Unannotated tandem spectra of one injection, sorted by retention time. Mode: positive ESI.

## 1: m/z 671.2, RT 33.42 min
strong (>30%): 671.6
medium (5-30%): 311.4 312.3 413.5 534.7 602.1 603.0 610.6 613.7 639.5 652.8 653.7 654.3 658.8

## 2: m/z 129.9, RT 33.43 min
strong (>30%): 99.8 130.0
medium (5-30%): 74.0 101.9
weak (<5%): 83.8 97.9 112.0

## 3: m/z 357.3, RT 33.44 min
strong (>30%): 268.9 289.1 296.3 325.3 339.3
medium (5-30%): 197.1 209.2 239.2 266.9 283.3 287.2 299.1 313.3 342.2

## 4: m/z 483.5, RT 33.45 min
strong (>30%): 329.3 343.3 415.3 451.3
medium (5-30%): 170.9 194.8 346.9 353.2 357.2 395.4 425.0 450.2 465.3 474.5

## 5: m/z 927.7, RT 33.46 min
strong (>30%): 791.1 825.2 826.0 827.3 859.9 866.0 867.0 868.0 869.0 869.8 881.6 884.9 909.0 910.0

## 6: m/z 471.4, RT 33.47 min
strong (>30%): 329.3 330.2 387.4 439.3
medium (5-30%): 134.9 219.1 291.4 321.6 331.1 355.3 402.9 405.0 441.9 471.5

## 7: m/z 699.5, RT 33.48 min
strong (>30%): 631.3 699.6
medium (5-30%): 450.4 480.6 563.1 573.3 599.4 639.7 641.7 655.7 666.8 667.7 677.9 681.7

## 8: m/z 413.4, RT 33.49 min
strong (>30%): 301.2
medium (5-30%): 170.9 189.0 287.1 302.1 329.3 345.0 355.1 381.3 395.6
weak (<5%): 338.2 339.4

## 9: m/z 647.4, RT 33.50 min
strong (>30%): 283.3 527.5 579.0 614.8 615.7 616.4 628.7 635.8 647.6
medium (5-30%): 341.4 368.4 567.4 632.2 633.7

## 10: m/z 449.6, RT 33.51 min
strong (>30%): 313.3 337.3 365.3 381.0 391.6 408.1 417.3 431.3
medium (5-30%): 281.3 319.2 375.2 389.2 406.4 437.2

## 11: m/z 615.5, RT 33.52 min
strong (>30%): 179.1 363.3 531.5
medium (5-30%): 195.0 262.9 279.2 532.5 547.1 583.3 597.2 615.6
weak (<5%): 325.4 479.0 599.9

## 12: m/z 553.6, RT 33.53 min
strong (>30%): 313.2 485.0 493.5
medium (5-30%): 259.7 310.0 427.1 454.8 495.4 516.6 521.4 523.9 532.8 535.5 553.9

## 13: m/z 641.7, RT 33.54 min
strong (>30%): 283.3 387.4 388.4 389.3 505.0 573.1 609.6 641.7
medium (5-30%): 335.3 358.7 405.3 437.3 529.7 625.4

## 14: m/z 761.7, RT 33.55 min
strong (>30%): 505.6 506.6 594.4 624.8 673.2 693.0 701.4 724.4 729.9 742.8 744.0 755.1
medium (5-30%): 719.4 730.7

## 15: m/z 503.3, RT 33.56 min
strong (>30%): 434.9 471.5
medium (5-30%): 281.0 357.2 400.4 415.2 427.5 444.4 467.0 470.3 484.6 485.6 488.7 503.5

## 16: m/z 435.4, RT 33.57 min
strong (>30%): 267.2 347.4 366.9 377.3 392.5 403.3 417.5 435.3
medium (5-30%): 341.5 368.1 375.1 388.9 394.0 421.3

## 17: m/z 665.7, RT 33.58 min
strong (>30%): 225.3 483.5 529.2 597.1 608.6 633.6 645.1 647.7 665.6
medium (5-30%): 313.4 553.5 574.1 605.4 658.3

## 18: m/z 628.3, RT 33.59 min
strong (>30%): 383.4 411.3 439.5 467.5 595.6 628.5
medium (5-30%): 213.2 244.4 377.5 569.2 570.1 584.3 592.4 610.5

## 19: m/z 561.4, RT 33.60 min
strong (>30%): 425.1 493.1 529.4 561.6
medium (5-30%): 501.1 503.3 525.5 528.5 543.2 544.6 546.9 551.1 552.4 555.2

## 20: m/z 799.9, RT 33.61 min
strong (>30%): 739.6 740.8 741.8 742.8 767.9 781.8
medium (5-30%): 543.4 664.1 669.6 711.8 725.8 753.8 780.9 800.0

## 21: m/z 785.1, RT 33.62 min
strong (>30%): 532.7 649.1 700.9 725.6 726.9 727.9 736.6 752.9 767.0 767.7
medium (5-30%): 556.7 698.8 728.8 749.2

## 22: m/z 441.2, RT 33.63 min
strong (>30%): 373.2 409.3
medium (5-30%): 212.3 217.4 223.4 226.8 283.9 305.0 308.3 315.1 329.2 408.5 422.5 423.3

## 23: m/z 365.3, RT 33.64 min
strong (>30%): 185.0 203.0 262.2 307.3 333.2
medium (5-30%): 126.1 277.1 297.1 298.5 305.2 319.3 327.5 347.2 348.4

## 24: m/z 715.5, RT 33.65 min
strong (>30%): 697.5 715.5
medium (5-30%): 443.2 497.5 513.5 579.0 614.6 646.7 647.6 655.8 657.6 658.3 683.7 700.4

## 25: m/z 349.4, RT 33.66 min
strong (>30%): 349.2
medium (5-30%): 261.1 291.2 303.0 317.2 331.4
weak (<5%): 223.0 247.1 248.9 251.3 281.2 289.1 304.4 316.5

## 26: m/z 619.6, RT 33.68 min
strong (>30%): 601.6 619.6
medium (5-30%): 182.0 222.3 267.0 343.8 355.2 492.9 533.5 551.0 576.1 586.9 600.8 610.6

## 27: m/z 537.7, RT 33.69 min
strong (>30%): 281.3 469.4
medium (5-30%): 282.5 299.2 312.5 330.9 370.8 477.4 479.5 504.1 505.5 519.2 520.0 528.6

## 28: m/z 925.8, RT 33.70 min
strong (>30%): 865.9 867.0 868.1 908.0 925.8
medium (5-30%): 621.7 788.7 789.8 799.5 810.0 826.1 839.9 865.3 907.0

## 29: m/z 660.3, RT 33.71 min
strong (>30%): 592.1 625.5 627.6 641.6 660.7
medium (5-30%): 249.2 310.2 359.8 405.4 422.9 450.1 597.3 628.7 643.3

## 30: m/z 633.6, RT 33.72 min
strong (>30%): 383.4 405.3 433.4 467.5 489.5
medium (5-30%): 355.2 411.5 439.1 461.4 565.0 601.6 615.3 633.5
weak (<5%): 406.3

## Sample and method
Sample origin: Actaea racemosa
MS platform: LTQ XL
Material: commercial supplement
Title: Analysis of botanicals and botanical supplements by LC-MS/MS-based molecular networking: approaches for annotating plant metabolites and authentication
